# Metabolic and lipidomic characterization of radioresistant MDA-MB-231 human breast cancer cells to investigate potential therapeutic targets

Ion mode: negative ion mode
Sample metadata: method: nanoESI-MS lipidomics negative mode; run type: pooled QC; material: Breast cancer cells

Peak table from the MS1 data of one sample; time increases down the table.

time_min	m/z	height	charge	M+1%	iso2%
0.56	750.7	4.9e2	-	-	-
0.56	623.1	4.9e2	-	-	-
0.56	1070.2	4.9e2	1	81	-
0.56	604.0	4.9e2	-	-	-
0.56	1036.5	4.7e2	-	-	-
0.56	718.6	4.7e2	-	-	-
0.56	821.5	4.6e2	1	51	-
0.56	1085.4	4.6e2	-	-	-
0.56	794.5	4.6e2	-	-	-
0.56	1063.4	4.6e2	-	-	-
0.56	1060.3	4.4e2	-	-	-
0.56	531.1	4.4e2	-	-	-
0.56	764.6	4.4e2	-	-	-
0.56	554.2	4.4e2	-	-	-
0.56	660.0	4.3e2	-	-	-
0.56	823.2	4.2e2	-	-	-
0.56	660.3	4.1e2	-	-	-
0.56	1070.6	4.1e2	-	-	-
0.56	646.9	4.1e2	-	-	-
0.56	693.4	4.1e2	-	-	-
0.56	1062.4	3.9e2	-	-	-
0.56	555.6	3.9e2	-	-	-
0.56	825.7	3.9e2	-	-	-
0.56	572.5	3.8e2	-	-	-
0.56	650.9	3.8e2	-	-	-
0.56	772.1	3.6e2	-	-	-
0.56	824.5	3.6e2	-	-	-
0.56	1112.9	3.6e2	-	-	-
0.56	650.4	3.5e2	-	-	-
0.56	1052.3	3.4e2	-	-	-
0.56	843.9	3.3e2	-	-	-
0.56	404.2	3.3e2	-	-	-
0.57	561.1	2.7e3	-	-	-
0.57	566.1	2.6e3	1	40	-
0.57	610.7	2.5e3	1	52	-
0.57	608.3	2.3e3	-	-	-
0.57	582.6	2.3e3	-	-	-
0.57	583.4	2.2e3	-	-	-
0.57	785.9	2.2e3	1	75	-
0.57	583.0	2.2e3	-	-	-
0.57	607.0	2.2e3	-	-	-
0.57	562.0	2.2e3	-	-	-
0.57	610.1	2.1e3	-	-	-
0.57	608.1	2.1e3	-	-	-
0.57	609.2	2.0e3	-	-	-
0.57	539.1	1.8e3	-	-	-
0.57	612.2	1.7e3	-	-	-
0.57	557.0	1.7e3	-	-	-
0.57	582.2	1.6e3	-	-	-
0.57	567.2	1.6e3	-	-	-
0.57	509.3	1.6e3	-	-	-
0.57	561.7	1.6e3	-	-	-
0.57	578.0	1.6e3	1	54	-
0.57	511.1	1.5e3	1	34	-
0.57	568.3	1.4e3	1	54	-
0.57	567.4	1.3e3	-	-	-
0.57	607.4	1.3e3	-	-	-
0.57	590.3	1.3e3	-	-	-
0.57	759.5	1.3e3	1	71	-
0.57	587.7	1.3e3	-	-	-
0.57	633.0	1.3e3	1	65	-
0.57	613.2	1.3e3	-	-	-
0.57	613.8	1.3e3	-	-	-
0.57	589.1	1.2e3	-	-	-
0.57	578.4	1.2e3	1	48	-
0.57	540.1	1.2e3	1	45	-
0.57	559.7	1.2e3	-	-	-
0.57	614.2	1.2e3	-	-	-
0.57	534.4	1.2e3	-	-	-
0.57	581.1	1.0e3	-	-	-
0.57	592.3	1.0e3	-	-	-
0.57	596.5	1.0e3	-	-	-
0.57	613.6	1.0e3	-	-	-
0.57	630.9	9.9e2	-	-	-
0.57	806.8	9.8e2	-	-	-
0.57	597.1	9.8e2	-	-	-
0.57	630.2	9.8e2	-	-	-
0.57	580.8	9.5e2	-	-	-
0.57	595.7	9.5e2	-	-	-
0.57	533.1	9.4e2	-	-	-
0.57	581.7	9.3e2	-	-	-
0.57	630.4	9.2e2	-	-	-
0.57	747.6	9.2e2	-	-	-
0.57	550.3	9.1e2	-	-	-
0.57	597.4	9.1e2	-	-	-
0.57	507.2	9.0e2	-	-	-
0.57	626.3	8.8e2	1	54	-
0.57	510.0	8.7e2	-	-	-
0.57	634.9	8.6e2	1	60	-
0.57	533.8	8.6e2	-	-	-
0.57	591.7	8.6e2	-	-	-
0.57	631.4	8.5e2	-	-	-
0.57	549.1	8.5e2	-	-	-
0.57	569.1	8.5e2	1	52	-
0.57	615.0	8.4e2	-	-	-
0.57	593.3	8.4e2	-	-	-
0.57	618.2	8.3e2	-	-	-
0.57	600.3	8.1e2	1	43	-
0.57	592.7	8.0e2	-	-	-
0.57	806.6	7.9e2	-	-	-
0.57	615.2	7.8e2	-	-	-
0.57	604.8	7.6e2	-	-	-
0.57	784.8	7.6e2	-	-	-
0.57	642.1	7.4e2	-	-	-
0.57	623.9	7.3e2	-	-	-
0.57	783.6	7.3e2	-	-	-
0.57	640.2	7.2e2	1	61	-
0.57	641.2	7.0e2	-	-	-
0.57	605.6	6.9e2	-	-	-
0.57	833.6	6.9e2	1	66	-
0.57	556.1	6.7e2	-	-	-
0.57	550.8	6.7e2	-	-	-
0.57	617.6	6.6e2	-	-	-
0.57	758.6	6.6e2	-	-	-
0.57	600.9	6.6e2	1	53	-
0.57	619.3	6.2e2	-	-	-
0.57	637.1	6.2e2	-	-	-
0.57	533.3	6.1e2	-	-	-
0.57	773.4	6.0e2	-	-	-
0.57	637.9	6.0e2	-	-	-
0.57	629.1	6.0e2	-	-	-
0.57	643.5	5.9e2	-	-	-
0.57	805.2	5.9e2	-	-	-
0.57	636.2	5.9e2	-	-	-
0.57	602.1	5.7e2	-	-	-
0.57	625.3	5.7e2	-	-	-
0.57	819.4	5.7e2	1	80	-
0.57	619.0	5.6e2	-	-	-
0.57	574.9	5.6e2	-	-	-
0.57	818.3	5.6e2	1	76	-
0.57	639.5	5.5e2	-	-	-
0.57	642.9	5.5e2	-	-	-
0.57	831.3	5.4e2	-	-	-
0.57	659.1	5.4e2	-	-	-
0.57	620.0	5.3e2	-	-	-
0.57	818.6	5.3e2	-	-	-
0.57	553.2	5.3e2	-	-	-
0.57	624.9	5.3e2	-	-	-
0.57	605.3	5.3e2	-	-	-
0.57	548.2	5.3e2	-	-	-
0.57	604.3	5.3e2	-	-	-
0.57	636.7	5.1e2	-	-	-
0.57	638.6	5.1e2	-	-	-
0.57	644.0	5.1e2	-	-	-
0.57	484.5	5.0e2	-	-	-
0.57	554.6	5.0e2	-	-	-
0.57	719.5	4.9e2	-	-	-
0.57	572.2	4.9e2	-	-	-
0.57	620.8	4.9e2	-	-	-
0.57	626.9	4.9e2	-	-	-
0.57	576.6	4.8e2	-	-	-
0.57	658.5	4.8e2	-	-	-
0.57	548.5	4.8e2	-	-	-
0.57	650.1	4.7e2	-	-	-
0.57	628.6	4.7e2	-	-	-
0.57	620.3	4.6e2	-	-	-
0.57	654.3	4.6e2	-	-	-
0.57	482.9	4.6e2	-	-	-
0.57	635.7	4.5e2	-	-	-
0.57	573.1	4.4e2	-	-	-
0.57	621.1	4.4e2	-	-	-
0.57	623.6	4.4e2	-	-	-
0.57	629.5	4.4e2	-	-	-
0.57	662.9	4.3e2	-	-	-
0.57	638.2	4.3e2	-	-	-
0.57	766.4	4.3e2	-	-	-
0.57	817.4	4.2e2	-	-	-
0.57	660.8	4.1e2	-	-	-
0.57	507.7	4.1e2	-	-	-
0.57	1011.3	4.1e2	-	-	-
0.57	603.3	4.0e2	-	-	-
0.57	830.4	3.8e2	-	-	-
0.57	644.9	3.7e2	-	-	-
0.57	666.5	3.7e2	-	-	-
0.57	481.3	3.7e2	-	-	-
0.57	750.4	3.7e2	-	-	-
0.57	647.8	3.6e2	-	-	-
0.57	573.8	3.5e2	-	-	-
0.57	648.5	3.5e2	-	-	-
0.57	521.1	3.4e2	-	-	-
0.57	892.1	3.1e2	-	-	-
0.57	485.3	3.1e2	-	-	-
0.57	844.8	3.0e2	-	-	-
0.57	849.6	2.7e2	-	-	-
0.57	746.3	2.5e2	-	-	-
0.57	562.3	2.8e3	-	-	-
0.57	560.7	2.1e3	-	-	-
0.57	616.0	2.0e3	1	46	-
0.57	509.0	1.9e3	1	46	-
0.57	606.4	1.6e3	-	-	-
0.57	557.3	1.6e3	-	-	-
0.57	760.1	1.5e3	1	51	-
0.57	612.5	1.5e3	-	-	-
0.57	510.8	1.3e3	1	46	-
0.57	595.1	1.3e3	-	-	-
0.57	556.4	1.3e3	-	-	-
0.57	632.6	1.2e3	1	63	-
0.57	808.1	1.2e3	-	-	-
0.57	558.0	1.1e3	-	-	-
0.57	590.0	1.0e3	-	-	-
0.57	581.4	9.8e2	-	-	-
0.57	614.4	9.2e2	-	-	-
0.57	532.8	9.0e2	-	-	-
0.57	599.1	8.1e2	-	-	-
0.57	757.9	7.2e2	-	-	-
0.57	628.2	6.1e2	-	-	-
0.57	805.8	6.1e2	-	-	-
0.57	1039.0	6.0e2	1	101	-
0.57	511.8	6.0e2	-	-	-
0.57	657.2	5.5e2	-	-	-
0.57	522.8	5.3e2	-	-	-
0.57	1064.4	5.2e2	-	-	-
0.57	747.3	4.7e2	-	-	-
0.57	532.2	4.4e2	-	-	-
0.57	844.2	4.1e2	-	-	-
0.57	522.2	3.9e2	-	-	-
0.57	1090.8	3.8e2	-	-	-
0.57	1014.6	3.6e2	-	-	-
0.57	1014.3	2.8e2	-	-	-
0.58	1079.0	2.5e2	-	-	-
0.58	885.3	5.6e2	-	-	-
0.58	1016.1	1.9e2	-	-	-
0.60	594.0	2.5e3	1	48	-
0.60	609.9	1.7e3	-	-	-
0.60	593.6	1.6e3	1	56	-
0.60	578.1	1.3e3	-	-	-
0.60	578.4	1.3e3	-	-	-
0.60	583.6	1.3e3	-	-	-
0.60	509.3	1.2e3	-	-	-
0.60	596.0	1.1e3	-	-	-
0.60	591.8	1.1e3	-	-	-
0.60	599.8	9.9e2	-	-	-
0.60	587.4	9.6e2	-	-	-
0.60	540.1	8.4e2	-	-	-
0.60	508.6	7.2e2	-	-	-
0.60	818.4	6.8e2	-	-	-
0.60	576.6	5.6e2	-	-	-
0.60	636.8	5.5e2	-	-	-
0.60	635.9	5.1e2	-	-	-
0.60	637.7	5.0e2	-	-	-
0.60	532.5	3.7e2	-	-	-
0.60	1062.9	3.3e2	-	-	-
0.60	862.4	2.8e2	-	-	-
0.60	645.7	2.5e2	-	-	-
0.60	920.7	2.5e2	-	-	-
0.60	859.3	2.4e2	-	-	-
0.60	693.1	2.3e2	-	-	-
0.60	826.5	2.3e2	-	-	-
0.60	802.4	2.2e2	-	-	-
0.60	584.2	2.3e3	-	-	-
0.60	537.1	2.3e3	1	46	-
0.60	586.9	2.2e3	-	-	-
0.60	566.0	1.9e3	-	-	-
0.60	608.6	1.7e3	1	60	-
0.60	610.3	1.7e3	1	51	-
0.60	535.8	1.6e3	-	-	-
0.60	565.1	1.6e3	-	-	-
0.60	582.7	1.3e3	-	-	-
0.60	608.0	1.3e3	-	-	-
0.60	568.1	1.3e3	-	-	-
0.60	612.8	1.2e3	-	-	-
0.60	537.6	1.1e3	-	-	-
0.60	592.1	1.1e3	-	-	-
0.60	607.6	9.9e2	-	-	-
0.60	785.1	9.5e2	-	-	-
0.60	807.8	8.6e2	1	76	-
0.60	761.1	8.5e2	-	-	-
0.60	589.0	8.5e2	-	-	-
0.60	580.0	8.2e2	-	-	-
0.60	640.5	7.9e2	-	-	-
0.60	597.0	7.9e2	-	-	-
0.60	808.5	7.8e2	1	79	-
0.60	550.5	7.6e2	-	-	-
0.60	588.5	6.9e2	-	-	-
0.60	784.9	6.9e2	-	-	-
0.60	589.7	6.8e2	-	-	-
0.60	510.0	5.9e2	-	-	-
0.60	599.1	5.7e2	-	-	-
0.60	806.2	5.6e2	-	-	-
0.60	638.9	5.5e2	-	-	-
0.60	640.1	5.2e2	-	-	-
0.60	551.6	5.2e2	-	-	-
0.60	831.7	5.0e2	-	-	-
0.60	833.9	4.5e2	-	-	-
0.60	1067.2	4.3e2	-	-	-
0.60	758.6	3.9e2	-	-	-
0.60	1042.6	3.9e2	-	-	-
0.60	818.6	3.6e2	-	-	-
0.60	1066.0	3.5e2	-	-	-
0.60	1084.4	3.5e2	-	-	-
0.60	1097.5	3.3e2	-	-	-
0.60	889.6	3.3e2	1	59	-
0.60	839.6	3.1e2	-	-	-
0.60	862.1	3.1e2	-	-	-
0.60	761.7	3.0e2	-	-	-
0.60	604.3	2.8e2	-	-	-
0.60	483.6	2.6e2	-	-	-
0.60	1095.3	2.5e2	-	-	-
0.60	1077.6	2.4e2	-	-	-
0.60	1068.9	2.4e2	-	-	-
0.60	772.7	2.4e2	-	-	-
0.60	732.3	2.4e2	-	-	-
0.60	964.8	2.3e2	-	-	-
0.60	1075.5	2.1e2	-	-	-
0.60	969.0	1.9e2	-	-	-
0.60	877.5	1.7e2	-	-	-
0.60	564.3	2.2e3	-	-	-
0.60	786.1	2.0e3	-	-	-
0.60	594.2	1.8e3	-	-	-
0.60	585.3	1.5e3	-	-	-
0.60	583.9	1.3e3	-	-	-
0.60	788.4	1.2e3	-	-	-
0.60	807.5	1.2e3	1	55	-
0.60	583.3	1.1e3	-	-	-
0.60	561.3	1.1e3	-	-	-
0.60	788.9	9.7e2	-	-	-
0.60	539.1	9.2e2	-	-	-
0.60	808.1	9.0e2	1	70	-
0.60	885.7	8.7e2	-	-	-
0.60	806.7	7.6e2	-	-	-
0.60	1040.5	5.7e2	1	46	-
0.60	1012.4	5.7e2	1	44	-
0.60	887.6	5.4e2	-	-	-
0.60	776.4	4.8e2	-	-	-
0.60	570.2	4.7e2	-	-	-
0.60	722.5	4.6e2	1	66	-
0.60	1085.4	4.3e2	1	81	-
0.60	781.7	4.3e2	1	57	-
0.60	836.9	4.3e2	-	-	-
0.60	837.6	4.1e2	-	-	-
0.60	648.2	3.9e2	-	-	-
0.60	774.8	3.6e2	-	-	-
0.60	816.0	3.5e2	-	-	-
0.60	868.3	3.4e2	-	-	-
0.60	778.6	3.3e2	-	-	-
0.60	1039.9	3.2e2	-	-	-
0.60	1069.2	3.2e2	-	-	-
0.60	876.0	3.1e2	-	-	-
0.60	1089.5	3.0e2	-	-	-
0.60	794.5	2.9e2	-	-	-
0.60	1050.1	2.9e2	-	-	-
0.60	1110.6	2.9e2	-	-	-
0.60	1074.9	2.8e2	-	-	-
0.60	1045.1	2.8e2	-	-	-
0.60	845.2	2.8e2	1	82	-
0.60	1092.3	2.7e2	-	-	-
0.60	913.7	2.7e2	-	-	-
0.60	749.6	2.6e2	-	-	-
0.60	693.6	2.5e2	-	-	-
0.60	824.1	2.4e2	-	-	-
0.60	1047.8	2.3e2	-	-	-
0.60	879.3	2.2e2	-	-	-
0.60	745.6	2.1e2	-	-	-
0.61	887.7	4.1e2	-	-	-
0.61	863.3	2.4e2	-	-	-
0.61	1048.4	2.1e2	-	-	-
0.61	861.2	2.0e2	-	-	-
0.61	883.1	1.9e2	-	-	-
0.61	838.5	1.2e2	-	-	-
0.61	823.5	1.1e2	-	-	-
0.61	830.5	1.1e2	-	-	-
0.61	748.2	9.8e1	-	-	-
0.61	792.0	7.7e1	-	-	-
0.61	886.7	2.8e2	-	-	-
0.61	813.3	2.7e2	-	-	-
0.61	1042.7	2.6e2	-	-	-
0.61	1053.4	2.2e2	-	-	-
0.61	828.2	2.1e2	-	-	-
0.61	540.1	1.9e2	-	-	-
0.61	1064.7	1.8e2	-	-	-
0.61	595.0	1.8e2	-	-	-
0.61	1093.3	1.7e2	-	-	-
0.61	560.5	1.5e2	-	-	-
0.61	811.2	1.5e2	-	-	-
0.61	691.3	1.4e2	1	66	-
0.61	1044.7	1.4e2	1	105	-
0.61	1045.4	1.4e2	-	-	-
0.61	782.8	1.2e2	-	-	-
0.61	803.8	1.2e2	-	-	-
0.61	766.0	1.1e2	-	-	-
0.61	857.4	1.1e2	-	-	-
0.61	749.4	1.0e2	-	-	-
0.61	1083.5	1.0e2	-	-	-
0.61	895.2	9.5e1	-	-	-
0.61	1095.7	9.2e1	-	-	-
0.61	1082.7	8.5e1	-	-	-
0.61	822.4	8.1e1	-	-	-
0.61	663.8	7.2e1	-	-	-
0.61	1077.3	6.6e1	-	-	-
0.62	785.8	1.0e3	1	61	-
0.62	562.8	9.9e2	-	-	-
0.62	786.3	9.8e2	1	57	-
0.62	537.0	9.7e2	1	44	-
0.62	565.1	8.1e2	-	-	-
0.62	536.7	7.5e2	1	57	-
0.62	564.0	7.2e2	-	-	-
0.62	584.3	6.8e2	-	-	-
0.62	785.2	6.6e2	1	78	-
0.62	787.3	6.4e2	-	-	-
0.62	586.9	6.4e2	-	-	-
